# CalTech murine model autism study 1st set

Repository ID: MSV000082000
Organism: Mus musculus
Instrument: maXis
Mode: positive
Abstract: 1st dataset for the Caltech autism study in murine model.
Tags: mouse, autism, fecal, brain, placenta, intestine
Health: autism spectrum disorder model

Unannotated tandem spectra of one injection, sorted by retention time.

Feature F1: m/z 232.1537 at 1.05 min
dominant, >50%: [232.1564]
major, 15-50%: [85.0280 132.9574 190.9482]
minor, 4-15%: [113.9592 144.9556 150.1261 150.9601 162.9681 181.0229 186.9214 188.9156 192.9629 205.9871 208.9722 214.0081 223.0559 227.9992]

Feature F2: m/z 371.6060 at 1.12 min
dominant, >50%: [130.0487 177.0311 307.0854]
major, 15-50%: [84.0775 102.0516 168.0662 179.0507 233.0580 237.9742 239.0060 276.0490 282.0465 299.0584 308.0697 340.0821 355.0895 362.1066 363.0771]

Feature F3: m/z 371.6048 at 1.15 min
dominant, >50%: [84.0431 130.0509 192.9839 231.0453 307.0852]
major, 15-50%: [102.0611 138.0503 168.0655 211.0163 220.9976 230.0485 233.0621 243.0442 308.0910 333.0613 340.0902 355.0650 363.0944]

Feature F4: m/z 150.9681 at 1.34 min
dominant, >50%: [132.9590 150.9674]
minor, 4-15%: [99.0429 108.9028 126.0224 128.0190 128.9876 131.0870 146.0276]

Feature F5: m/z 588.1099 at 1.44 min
dominant, >50%: [136.0606 588.1141]
major, 15-50%: [348.0682 428.0322 542.0734]
minor, 4-15%: [97.0282 137.0609 232.0833 348.0307 429.0465 524.0581 525.0446 543.0641]
trace, <4%: [250.1053 304.0560 420.0037 430.0553 457.6591]

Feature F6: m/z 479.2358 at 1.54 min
dominant, >50%: [479.2387]
minor, 4-15%: [129.1010 134.0430 144.0695 189.0845 215.1003 246.0256 246.1569 252.0676 428.2316 434.8898 473.9114]
trace, <4%: [102.0553 125.9352 136.0606 303.9396 473.2788 473.5655]

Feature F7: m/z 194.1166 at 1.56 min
dominant, >50%: [194.1187]
major, 15-50%: [153.9795 164.9760 171.9899]
minor, 4-15%: [86.0962 107.0514 131.9749 132.9577 135.0476 136.0499 140.9597 151.1484 171.0129 173.0074 174.9632 175.1228 177.1239]
trace, <4%: [152.9321]

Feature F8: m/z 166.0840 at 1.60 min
dominant, >50%: [120.0792 166.0850]
minor, 4-15%: [85.0669 87.0761 125.9836 126.9680 142.9643 147.0509 149.0452 156.0205 162.0075]
trace, <4%: [84.9570 158.8454]

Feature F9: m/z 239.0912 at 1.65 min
dominant, >50%: [220.1152 239.0892]
major, 15-50%: [86.0978 128.0024 146.0129 182.0345 218.0701 236.0799]
minor, 4-15%: [88.0367 90.0353 90.0507 109.9312 155.9843 164.0137 173.9875 175.1005 223.1547 229.1164]

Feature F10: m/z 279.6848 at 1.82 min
dominant, >50%: [279.6887]
minor, 4-15%: [86.0951 101.0716 110.0741 120.0853 123.0959 128.1053 130.0473 134.1006 138.0901 148.1159 150.0536 155.9681 169.0980 185.1245 206.1534 254.1521 273.1211]

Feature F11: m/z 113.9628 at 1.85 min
dominant, >50%: [113.9629]
major, 15-50%: [90.9469]

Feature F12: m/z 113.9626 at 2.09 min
dominant, >50%: [113.9620]
major, 15-50%: [90.9464 100.9421]
minor, 4-15%: [90.9342]

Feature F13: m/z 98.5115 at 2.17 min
dominant, >50%: [87.0038 96.0073]
major, 15-50%: [89.0147]
minor, 4-15%: [86.0050]

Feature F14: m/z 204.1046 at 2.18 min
dominant, >50%: [204.1046]
minor, 4-15%: [145.0520 158.1044 167.1044 176.9810 179.1146 187.0779 188.0694]
trace, <4%: [88.0365 104.9983 114.0523 118.0665 120.0143 121.9597 133.9879 143.0407 183.0175 191.0891]

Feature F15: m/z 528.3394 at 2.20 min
dominant, >50%: [528.3409]
major, 15-50%: [102.0541 183.1499 211.1434]
minor, 4-15%: [86.0943 120.0814 129.1040 132.1009 148.0616 173.0941 186.1233 187.1082 212.1455 397.2296 428.6967 525.2729 526.2836 526.7551]

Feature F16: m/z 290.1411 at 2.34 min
dominant, >50%: [290.1422]
major, 15-50%: [154.1202]
minor, 4-15%: [76.0182 87.0991 110.0990 164.9974 169.0467 169.0640 187.0587 212.1073 227.1439 230.1244 244.1299 251.1096 258.1157 260.1227 271.0089 272.2869]

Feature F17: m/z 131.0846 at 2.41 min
dominant, >50%: [131.0846]
minor, 4-15%: [86.0601 86.0951 90.9476 113.9623]
trace, <4%: [84.0436 91.0503 110.9738 129.0739]

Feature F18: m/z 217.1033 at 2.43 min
dominant, >50%: [217.1011]
major, 15-50%: [95.0177 143.0883]
minor, 4-15%: [111.9845 152.9378 155.9727 169.9515 173.9759 173.9964 174.9887 185.0542 187.0765 191.1069 194.0346 194.9771 201.0953 202.0192]
trace, <4%: [133.9266]

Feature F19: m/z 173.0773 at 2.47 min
dominant, >50%: [173.0775]
major, 15-50%: [131.9283]
minor, 4-15%: [113.9360 149.9457 167.9546 169.0013]

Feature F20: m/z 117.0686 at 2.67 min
dominant, >50%: [117.0696]
minor, 4-15%: [98.9741 115.0521]
trace, <4%: [89.0377 91.0556]

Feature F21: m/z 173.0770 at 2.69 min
dominant, >50%: [149.9394 173.0764]
major, 15-50%: [107.0221 148.9667 167.9501]
minor, 4-15%: [131.9296 132.1031 132.9597 145.9834 149.9610 151.9340 155.9788 164.8733]

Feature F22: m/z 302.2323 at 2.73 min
dominant, >50%: [302.2284]
major, 15-50%: [197.1936]
minor, 4-15%: [83.0201 85.0272 86.0321 136.0566 141.1303 165.0225 173.0767 226.1744 231.0407 233.0266 243.1600 250.0123 253.0136 286.1149]

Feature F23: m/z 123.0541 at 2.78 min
dominant, >50%: [123.0539]
minor, 4-15%: [88.0246]

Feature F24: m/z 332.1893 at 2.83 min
dominant, >50%: [332.1850]
major, 15-50%: [154.1207 258.1148]
minor, 4-15%: [109.1037 132.0207 154.0960 170.0671 184.0429 195.0750 198.8606 201.1098 223.0860 230.1134 254.9808 259.1005 270.1048 289.1259 310.0822]

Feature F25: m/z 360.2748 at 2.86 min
dominant, >50%: [360.2783]
major, 15-50%: [167.0384 197.8857 235.1292 317.0283]
minor, 4-15%: [85.0269 105.0293 164.0728 185.0328 189.0868 198.1227 211.9524 219.1512 245.1542 263.0226 285.0715 315.0315 339.8893]

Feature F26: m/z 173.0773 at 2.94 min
dominant, >50%: [173.0795]
major, 15-50%: [149.9327 167.9499]
minor, 4-15%: [129.0744 130.9342 131.9270 137.9582 139.8864 142.9476 148.9756 149.9597 150.0151 150.0320]

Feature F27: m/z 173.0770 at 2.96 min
dominant, >50%: [173.0786]
minor, 4-15%: [131.9316 148.0890 149.9405 150.0188 155.9697]

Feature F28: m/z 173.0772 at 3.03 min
dominant, >50%: [173.0751]
minor, 4-15%: [121.1001 127.1125 131.9275 131.9705 141.0441 148.9908 149.9400 154.9691 155.9733]
trace, <4%: [150.0154]

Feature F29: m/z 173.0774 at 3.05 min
dominant, >50%: [173.0764]
major, 15-50%: [131.9326 149.9428]
minor, 4-15%: [86.0609 87.0450 116.0676 118.0366 132.9591 137.9689 147.9903 151.9324 154.9402 157.0681 167.9731]

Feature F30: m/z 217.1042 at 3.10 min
dominant, >50%: [217.1032]
minor, 4-15%: [91.0539 115.9653 133.9334 149.1274 151.1468 151.9364 159.0224 174.9512 176.0609 192.0023 199.1098 201.0218]

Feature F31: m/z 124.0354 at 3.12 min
dominant, >50%: [112.0121]

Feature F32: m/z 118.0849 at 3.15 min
dominant, >50%: [118.0849]
minor, 4-15%: [96.0056 102.9417 115.0543]

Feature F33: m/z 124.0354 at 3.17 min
dominant, >50%: [80.0164 80.0526 117.9600 121.0466]
major, 15-50%: [113.9696]

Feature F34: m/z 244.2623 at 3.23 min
dominant, >50%: [244.2648]
minor, 4-15%: [85.0626 115.0045 116.9664 120.0846 130.9971 142.0191 165.1647 170.0900 221.9551 225.2249]

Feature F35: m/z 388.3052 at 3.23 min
dominant, >50%: [388.3044]
major, 15-50%: [85.0277]
minor, 4-15%: [106.0479 145.0495 145.0978 191.1821 263.0459 272.1254 327.2355 330.2171 345.9552 359.9572 362.9197 363.0789 386.0943 386.3210]
trace, <4%: [140.9967 232.0954]

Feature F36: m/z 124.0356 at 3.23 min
dominant, >50%: [112.0400]

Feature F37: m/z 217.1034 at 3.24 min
dominant, >50%: [217.1041]
minor, 4-15%: [98.9765 116.9718 131.9953 142.9599 168.9201 173.9877 174.8955 175.9827 178.0744 186.9923 192.9910 195.9885 204.0914]
trace, <4%: [184.1546]

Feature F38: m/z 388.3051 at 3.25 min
dominant, >50%: [388.3038]
major, 15-50%: [85.0294]
minor, 4-15%: [103.0381 121.1032 145.0520 149.0061 150.1739 157.0889 167.0338 180.0744 195.0946 196.9408 221.1013 258.9554 274.8464 283.0120 287.2299 337.9504]

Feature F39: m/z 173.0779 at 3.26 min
dominant, >50%: [173.0751]
major, 15-50%: [149.9391 155.9824]
minor, 4-15%: [95.0844 96.9371 104.9834 131.9694 140.9561 149.0003 151.9375 154.9559 167.9553]

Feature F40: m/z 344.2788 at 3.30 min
dominant, >50%: [344.2809]
major, 15-50%: [85.0281]
minor, 4-15%: [83.0831 131.0833 144.0986 163.0691 173.1164 183.1714 233.1457 278.8260 282.0344 285.0176 285.2027 286.2108 292.7114 317.1008 325.2178 326.1385]

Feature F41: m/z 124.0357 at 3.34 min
dominant, >50%: [124.0390]
major, 15-50%: [80.0485 112.0163]

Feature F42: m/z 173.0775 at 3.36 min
dominant, >50%: [173.0771]
major, 15-50%: [149.9396]
minor, 4-15%: [81.0674 125.1374 131.9316 131.9592 132.9020 143.0299 150.0391 157.1646 167.9491]

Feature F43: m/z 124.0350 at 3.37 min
dominant, >50%: [124.0385]
major, 15-50%: [80.0493 81.0721 113.9629 114.0304 114.9683 117.9592]

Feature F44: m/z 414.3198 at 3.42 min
dominant, >50%: [414.3222]
major, 15-50%: [119.0832]
minor, 4-15%: [85.0300 111.0413 119.0652 144.1040 145.0559 147.1155 175.1464 188.9840 247.0036 284.1255 320.7991 342.2299 361.1341 372.9844 395.7671 411.8014]

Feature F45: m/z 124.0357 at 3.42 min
dominant, >50%: [124.0391]
major, 15-50%: [79.0544 80.0489 98.0290 106.0286 107.0688 119.0212 121.0241]
minor, 4-15%: [90.9486]

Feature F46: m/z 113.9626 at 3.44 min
dominant, >50%: [113.9624]
major, 15-50%: [108.0186]
minor, 4-15%: [90.9500 100.9398 111.0170]

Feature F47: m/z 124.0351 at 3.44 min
dominant, >50%: [84.0797 110.0398 117.8473 124.0365]
major, 15-50%: [115.9411]

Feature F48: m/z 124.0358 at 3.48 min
dominant, >50%: [113.9646 124.0383]
major, 15-50%: [96.0430 115.9403 122.0389]

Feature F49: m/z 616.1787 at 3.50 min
dominant, >50%: [616.1722]
major, 15-50%: [498.1391 557.1629]
minor, 4-15%: [82.0727 179.0349 292.1080 350.0981 356.2857 469.4148 499.1621 517.9588 535.7789 555.1652 558.1622 559.1662 602.1460 613.2630 614.1913]

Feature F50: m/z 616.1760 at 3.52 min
dominant, >50%: [616.1765]
major, 15-50%: [498.1527 557.1641]
minor, 4-15%: [326.2096 412.0641 428.9017 437.1932 438.1989 499.1489 528.9126 558.1688 559.1573 579.1808 586.9019 614.1759]
trace, <4%: [123.0795 133.0799 269.1174]

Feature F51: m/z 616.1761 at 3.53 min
dominant, >50%: [616.1740]
major, 15-50%: [437.1945 498.1491 557.1595]
minor, 4-15%: [119.0819 396.9971 415.2104 432.2128 438.1963 439.2101 483.0204 497.1517 499.1564 500.1367 504.9436 555.7720 558.1722 559.1460]

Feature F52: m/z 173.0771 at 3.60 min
dominant, >50%: [173.0751]
major, 15-50%: [131.9320 171.0516]
minor, 4-15%: [114.9668 132.9552 136.9346 149.9219 150.9584 167.9723 169.9265]

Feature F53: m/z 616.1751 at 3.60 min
dominant, >50%: [557.1572 616.1757]
major, 15-50%: [498.1493]
minor, 4-15%: [247.9357 405.2022 437.1934 454.6524 469.1068 497.1283 499.1513 537.0826 543.1425 556.2059 559.1726 573.3031 604.8096 614.1813 614.2684]

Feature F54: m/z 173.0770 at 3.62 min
dominant, >50%: [173.0765]
major, 15-50%: [149.0827 155.9759]
minor, 4-15%: [90.9466 128.1087 133.0285 148.9715 149.9339 150.1064 153.9451 167.9510 169.9459]

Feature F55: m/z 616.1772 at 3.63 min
dominant, >50%: [557.1609 616.1761]
major, 15-50%: [558.1644]
minor, 4-15%: [199.1312 228.8585 263.0978 306.9517 336.1880 469.1226 475.1907 496.1666 497.1295 497.9223 498.1541 499.1611 598.1946 613.7997 614.1899]

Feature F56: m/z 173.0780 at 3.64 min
dominant, >50%: [173.0780]
major, 15-50%: [150.0116 167.9502]
minor, 4-15%: [115.0314 132.0013 144.9803 149.9429 155.9856 160.9518]

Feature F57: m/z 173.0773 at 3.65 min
dominant, >50%: [173.0768]
major, 15-50%: [149.9444]
minor, 4-15%: [102.9687 110.9729 131.0276 137.1291 138.1049 153.9575 167.9704]

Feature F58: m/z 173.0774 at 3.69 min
dominant, >50%: [173.0758]
minor, 4-15%: [90.9005 97.0616 123.0453 123.1188 125.9622 130.0593 150.0427 155.9740]

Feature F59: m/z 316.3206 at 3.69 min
dominant, >50%: [316.3224]
minor, 4-15%: [88.0751 97.0609 121.0997 125.1268 147.0778 149.0554 154.9816 176.0387 189.0481 192.9551 219.0826 224.9536 231.8646 240.0980 256.8780 297.1967]

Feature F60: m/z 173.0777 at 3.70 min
dominant, >50%: [173.0785]
minor, 4-15%: [85.9414 86.0969 129.9918 131.9312 131.9564 131.9996 155.9756 167.9728]
